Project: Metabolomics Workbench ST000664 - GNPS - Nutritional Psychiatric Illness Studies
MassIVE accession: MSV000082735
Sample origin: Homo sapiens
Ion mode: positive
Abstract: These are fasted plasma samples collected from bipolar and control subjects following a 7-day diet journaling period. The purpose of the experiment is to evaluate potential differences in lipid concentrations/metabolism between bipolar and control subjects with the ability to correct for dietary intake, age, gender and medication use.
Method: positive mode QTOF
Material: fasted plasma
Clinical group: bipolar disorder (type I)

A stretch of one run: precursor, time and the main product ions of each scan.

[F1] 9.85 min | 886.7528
571.4720 (2), 573.4911 (2), 575.4990 (80), 577.5163 (51), 587.4688 (2), 599.5020 (3), 613.4863 (4), 869.7208 (20), 886.7448 (100)

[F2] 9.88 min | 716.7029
59.0644 (5), 195.0398 (1), 369.3511 (2), 716.7020 (100)

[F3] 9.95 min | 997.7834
195.0353 (9), 429.3716 (100), 430.3786 (2), 445.3660 (10), 503.4145 (2), 939.7409 (2), 997.7734 (23)

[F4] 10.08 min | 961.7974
59.0622 (6), 876.7104 (18), 958.7040 (1), 961.7958 (100)

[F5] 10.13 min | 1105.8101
59.0618 (4), 195.0347 (23), 253.0900 (100), 827.7226 (4), 869.7189 (3), 875.6790 (7), 875.7122 (6), 876.6804 (2), 877.7380 (4), 901.7375 (2), 902.7537 (5), 911.7500 (6), 911.7842 (13), 1105.7939 (15)

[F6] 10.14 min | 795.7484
495.4409 (28), 496.4448 (45), 521.4577 (51), 522.4609 (100), 523.4733 (27), 524.4769 (51), 549.4883 (35), 550.4921 (77), 551.5074 (5), 552.5083 (13), 577.5188 (15), 578.5221 (41), 778.6989 (3)

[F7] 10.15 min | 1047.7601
116.9687 (5), 195.0366 (100), 825.6978 (4), 826.6909 (3), 853.7046 (11), 962.6927 (2), 1047.7548 (92)

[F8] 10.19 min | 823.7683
522.4587 (19), 523.4645 (49), 524.4717 (61), 525.4772 (73), 526.4810 (46), 547.4697 (16), 548.4752 (48), 549.4788 (100), 550.4833 (99), 551.4942 (49), 552.4969 (42), 576.5052 (32), 577.5073 (79), 578.5136 (71)

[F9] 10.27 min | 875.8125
574.4907 (12), 575.4990 (35), 576.5061 (71), 577.5114 (100), 578.5151 (80), 579.5257 (12), 580.5283 (10), 599.5032 (8), 600.5071 (34), 601.5116 (67), 602.5148 (63), 603.5270 (14), 604.5291 (13), 858.7538 (63)

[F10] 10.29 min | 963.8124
59.0630 (7), 878.7283 (23), 881.7237 (1), 903.7368 (2), 905.7515 (1), 919.7297 (1), 963.8121 (100)

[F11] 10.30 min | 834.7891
263.2380 (3), 535.4729 (45), 537.4874 (84), 547.4722 (9), 549.4877 (36), 551.5047 (2), 561.4885 (100), 563.5038 (51), 575.5035 (88), 577.5201 (9), 589.5190 (17), 603.5350 (2), 817.7297 (5)

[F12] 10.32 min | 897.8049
313.2736 (10), 550.4880 (10), 551.5020 (65), 552.5062 (100), 575.5024 (36), 576.5050 (66), 577.5185 (9), 578.5224 (15), 598.4907 (8), 599.5054 (10), 600.5052 (19), 623.5009 (36), 624.5068 (78), 880.7465 (52)

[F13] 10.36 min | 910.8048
563.5015 (15), 589.5187 (54), 591.5308 (6), 611.5014 (8), 613.5197 (11), 623.5031 (12), 625.5157 (9), 630.6131 (5), 637.5235 (7), 827.7125 (6), 828.7126 (100), 892.8463 (14), 893.7552 (14), 903.7458 (7)

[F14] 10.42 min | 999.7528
116.9676 (4), 134.9799 (4), 195.0366 (100), 601.5270 (2), 651.5419 (3), 827.6830 (2), 849.7540 (4), 853.7164 (2), 879.7175 (2), 939.7559 (13), 999.7491 (85)

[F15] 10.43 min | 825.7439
523.4717 (10), 524.4781 (25), 525.4794 (46), 526.4832 (29), 549.4897 (10), 550.4936 (48), 551.4956 (100), 552.5000 (94), 553.5121 (36), 554.5146 (24), 577.5195 (4), 578.5262 (17), 579.5254 (40), 580.5341 (29)

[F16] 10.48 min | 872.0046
537.5016 (86), 549.4858 (24), 551.4995 (84), 572.5539 (21), 572.5805 (100), 573.4839 (21), 574.4924 (43), 575.5074 (93), 576.5247 (27), 598.4825 (33), 599.5023 (78), 599.5288 (16), 813.7034 (19), 855.7316 (72)

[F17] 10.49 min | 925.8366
287.2383 (10), 577.5206 (52), 578.5236 (78), 603.5363 (57), 604.5397 (100), 623.5004 (10), 624.5090 (23), 625.5186 (26), 626.5246 (50), 627.5360 (11), 628.5373 (23), 651.5371 (12), 652.5400 (32), 908.7823 (64)

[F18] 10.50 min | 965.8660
59.0633 (32), 445.3693 (8), 880.7411 (100), 905.7619 (5), 907.7492 (3), 962.7277 (3)

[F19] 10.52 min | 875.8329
263.2382 (8), 313.2746 (5), 574.4915 (5), 575.5025 (72), 576.5056 (92), 577.5175 (69), 578.5203 (88), 601.5182 (73), 602.5214 (100), 603.5370 (10), 604.5366 (22), 840.7523 (8), 858.7644 (41), 872.9802 (7)

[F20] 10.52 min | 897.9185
339.2894 (11), 574.4877 (12), 575.5028 (79), 576.5033 (93), 577.5172 (84), 578.5173 (90), 600.6212 (13), 601.5173 (74), 602.5198 (100), 603.5370 (16), 604.5306 (22), 815.7036 (11), 858.7685 (15), 880.7579 (13)

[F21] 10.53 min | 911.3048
577.5153 (9), 599.5028 (11), 601.5170 (23), 603.5334 (21), 605.5497 (7), 606.8500 (17), 607.8517 (19), 608.8604 (14), 609.8654 (13), 610.8730 (9), 611.8778 (6), 612.8945 (4), 627.5340 (8), 911.3077 (100)

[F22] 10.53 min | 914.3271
591.5351 (1), 592.5372 (2), 608.8573 (3), 609.8648 (29), 610.8714 (34), 611.8788 (26), 612.8846 (13), 613.8945 (5), 614.5185 (1), 895.8501 (1), 896.7643 (1), 914.3281 (100)

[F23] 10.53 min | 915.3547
59.0627 (15), 609.8627 (8), 610.8719 (92), 611.8782 (100), 612.8852 (63), 613.8896 (20), 614.8926 (3)

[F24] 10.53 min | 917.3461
611.8787 (6), 612.8860 (70), 613.8931 (39), 614.8950 (3), 917.3462 (100)

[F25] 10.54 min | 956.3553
59.0630 (6), 100.1136 (3), 601.5248 (3), 920.8617 (1), 953.2344 (1), 956.3607 (100)

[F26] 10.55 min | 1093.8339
195.0364 (17), 237.0832 (100), 758.5515 (4), 855.7485 (2), 879.7306 (3), 929.7452 (3), 998.7783 (6), 998.8097 (5), 1028.8237 (6), 1028.8538 (16), 1058.9066 (12), 1076.7693 (2), 1076.9036 (2), 1093.8406 (10)

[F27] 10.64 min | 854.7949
551.5050 (1), 552.5046 (6), 553.5109 (12), 554.5117 (18), 555.5173 (11), 577.5127 (1), 578.5247 (9), 579.5241 (21), 580.5283 (33), 581.5286 (18), 583.5486 (1), 696.5747 (1), 837.7900 (1), 854.7978 (100)

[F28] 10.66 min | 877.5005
265.2536 (5), 575.5043 (9), 576.5080 (11), 577.5178 (100), 578.5212 (73), 579.5339 (8), 580.5369 (9), 603.5338 (76), 604.5378 (63), 605.5506 (2), 606.5522 (3), 860.7798 (8), 874.9820 (3)

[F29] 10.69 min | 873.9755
573.4998 (18), 574.4919 (29), 574.5881 (40), 575.5025 (80), 576.5053 (100), 577.5145 (23), 578.5198 (14), 591.5295 (14), 599.5082 (32), 600.5068 (60), 600.6064 (15), 601.5149 (18), 856.7418 (59), 856.7894 (18)

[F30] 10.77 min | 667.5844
135.1173 (2), 147.1170 (3), 161.1328 (3), 243.2117 (2), 369.3519 (77), 370.3554 (100)

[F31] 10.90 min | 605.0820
195.0316 (2), 217.0176 (100), 411.0476 (99), 605.0879 (7)

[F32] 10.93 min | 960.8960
59.0630 (1), 100.1134 (5), 175.0745 (1), 407.3669 (1), 415.3596 (1), 441.3735 (1), 645.5222 (3), 673.5142 (4), 737.6445 (22), 925.7737 (3), 925.8096 (1), 935.8068 (1), 943.8060 (16), 960.8891 (100)

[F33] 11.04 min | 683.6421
59.0636 (51), 369.3440 (12), 429.0847 (1), 579.5197 (6), 623.3066 (3), 666.4588 (10), 683.6400 (100)

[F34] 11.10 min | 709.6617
59.0631 (42), 709.6596 (100)

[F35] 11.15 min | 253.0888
59.0629 (42), 114.9520 (2), 116.9685 (69), 134.9790 (6), 152.9880 (3), 195.0364 (100), 253.0902 (12)

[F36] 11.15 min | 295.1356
116.9683 (49), 134.9785 (6), 152.9909 (2), 195.0365 (91), 237.0841 (100), 295.1378 (5)

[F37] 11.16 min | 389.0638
116.9686 (26), 134.9782 (5), 195.0370 (100), 329.0073 (2), 371.0538 (24), 389.0632 (8)

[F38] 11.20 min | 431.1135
116.9684 (15), 134.9783 (3), 195.0353 (72), 237.0834 (100), 431.1102 (9)

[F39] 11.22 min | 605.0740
217.0170 (100), 411.0464 (100), 544.9683 (2), 605.0784 (16)

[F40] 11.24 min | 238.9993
59.0538 (3), 88.9380 (3), 105.0344 (24), 116.9679 (32), 117.9709 (10), 152.8913 (4), 163.0771 (42), 180.9739 (4), 180.9892 (3), 181.0887 (3), 195.0349 (8), 196.0406 (8), 197.0392 (34), 239.0006 (100)

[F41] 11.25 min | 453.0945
217.0182 (29), 259.0648 (100), 277.0720 (2), 453.0927 (32)

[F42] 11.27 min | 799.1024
217.0179 (56), 393.0353 (3), 411.0468 (100), 587.0698 (3), 605.0752 (25), 799.1061 (15)

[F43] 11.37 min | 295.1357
116.9681 (51), 134.9783 (6), 152.9893 (2), 195.0362 (92), 237.0832 (100), 295.1369 (4)

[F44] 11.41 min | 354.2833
59.0514 (12), 87.0467 (5), 101.0966 (3), 103.0753 (49), 107.9748 (3), 163.1326 (5), 175.1333 (24), 186.9938 (3), 232.9819 (3), 269.0031 (3), 271.9849 (6), 337.2048 (3), 337.2552 (2), 354.2853 (100)

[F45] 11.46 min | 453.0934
217.0181 (31), 259.0652 (100), 453.0938 (32)

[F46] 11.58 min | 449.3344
59.0629 (100), 195.0380 (11), 196.0432 (7), 197.0391 (4), 217.0202 (3), 238.9975 (5), 255.0977 (4), 345.0234 (10), 366.9536 (3), 388.8969 (5), 391.2255 (3), 430.9519 (3), 431.1218 (3), 449.3406 (88)

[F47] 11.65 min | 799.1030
217.0184 (55), 393.0356 (3), 411.0478 (100), 587.0655 (4), 605.0784 (32), 799.1065 (20)

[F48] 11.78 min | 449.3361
59.0629 (88), 195.0362 (9), 197.0411 (3), 239.0018 (4), 254.9721 (2), 255.0977 (5), 255.1922 (2), 272.9771 (2), 449.3375 (100)

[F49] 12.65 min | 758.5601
184.0733 (21), 221.0796 (1), 281.0482 (3), 341.0197 (1), 355.0704 (1), 415.0220 (1), 429.0867 (1), 503.1180 (1), 723.6062 (1), 741.2215 (1), 758.5702 (100)

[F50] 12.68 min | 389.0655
116.9681 (27), 134.9788 (4), 195.0362 (100), 371.0546 (20), 389.0652 (7)

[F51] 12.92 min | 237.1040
88.9375 (6), 114.9525 (4), 116.9684 (100), 134.9787 (8), 152.9891 (3), 195.0364 (74)

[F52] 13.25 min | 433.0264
186.9944 (8), 195.0370 (9), 217.0176 (10), 237.0831 (4), 238.0880 (7), 238.9997 (100), 239.0875 (11), 262.9873 (4), 263.0539 (4), 268.9996 (9), 314.9878 (6), 345.0597 (5), 372.9493 (7), 433.0280 (36)

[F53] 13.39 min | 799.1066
217.0178 (58), 393.0363 (3), 411.0465 (100), 587.0637 (4), 605.0744 (31), 799.1030 (19)

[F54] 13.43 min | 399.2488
59.0619 (32), 173.0975 (11), 199.0711 (13), 205.0574 (6), 217.0175 (42), 256.9643 (35), 296.2990 (14), 299.1612 (31), 316.9806 (7), 338.9668 (95), 339.0432 (6), 356.9791 (16), 381.3155 (36), 399.2501 (100)

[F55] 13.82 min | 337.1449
59.0626 (33), 104.9926 (3), 143.1165 (3), 186.9951 (3), 195.0367 (5), 201.0471 (23), 216.9548 (3), 232.9743 (3), 254.9830 (6), 268.9991 (2), 276.9563 (3), 277.0262 (7), 279.0934 (100), 337.1443 (33)

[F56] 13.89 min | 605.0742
217.0181 (100), 411.0469 (86), 605.0730 (12)

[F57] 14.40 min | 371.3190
59.0627 (35), 116.9682 (47), 129.0557 (4), 134.9775 (5), 184.8550 (5), 195.0359 (100), 232.9825 (4), 252.9609 (3), 268.2627 (6), 268.9496 (11), 293.0056 (5), 310.9969 (14), 329.0075 (25), 353.0463 (7)

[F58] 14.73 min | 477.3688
59.0627 (53), 195.0360 (17), 217.0212 (7), 223.0284 (9), 226.9857 (12), 269.0355 (14), 283.2182 (11), 314.9914 (14), 345.1007 (5), 416.9743 (24), 417.0486 (29), 433.0344 (6), 460.2831 (16), 477.3709 (100)

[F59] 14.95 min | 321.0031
80.9486 (2), 104.9929 (2), 157.0287 (4), 238.9999 (100), 242.9741 (4), 260.9810 (11), 262.9818 (8), 321.0031 (36)

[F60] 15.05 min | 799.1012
217.0168 (65), 393.0398 (2), 411.0465 (100), 587.0606 (4), 605.0750 (31), 799.1052 (18)

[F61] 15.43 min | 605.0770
217.0181 (100), 411.0477 (86), 605.0757 (11)

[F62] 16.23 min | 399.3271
59.0627 (13), 173.0946 (8), 180.9790 (4), 199.0701 (5), 217.0176 (18), 256.9652 (32), 274.9760 (8), 296.2943 (7), 299.1627 (13), 338.9671 (85), 339.1619 (4), 356.9774 (9), 381.3160 (22), 399.3234 (100)

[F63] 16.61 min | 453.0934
217.0172 (31), 259.0649 (100), 453.0932 (32)

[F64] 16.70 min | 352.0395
59.0620 (3), 146.8728 (15), 148.8892 (22), 190.9364 (3), 195.0377 (3), 232.9828 (100), 248.0430 (2), 250.9938 (28), 269.0057 (2), 292.0211 (7), 293.0046 (73), 311.0139 (19), 352.0431 (21)

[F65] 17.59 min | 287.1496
59.0621 (21), 106.9647 (8), 113.0598 (35), 116.9675 (14), 128.9531 (7), 146.9112 (8), 166.9995 (7), 184.1700 (9), 227.0224 (18), 227.0497 (18), 228.9142 (9), 270.2123 (15), 270.2771 (30), 287.1461 (100)

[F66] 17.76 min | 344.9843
104.9928 (23), 180.9768 (5), 181.0155 (5), 199.0271 (4), 262.9814 (100), 328.0817 (4), 344.9846 (76)

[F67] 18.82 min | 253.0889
59.0628 (38), 88.9371 (2), 114.9525 (2), 116.9679 (65), 134.9791 (5), 152.9891 (2), 195.0363 (100), 253.0898 (10)
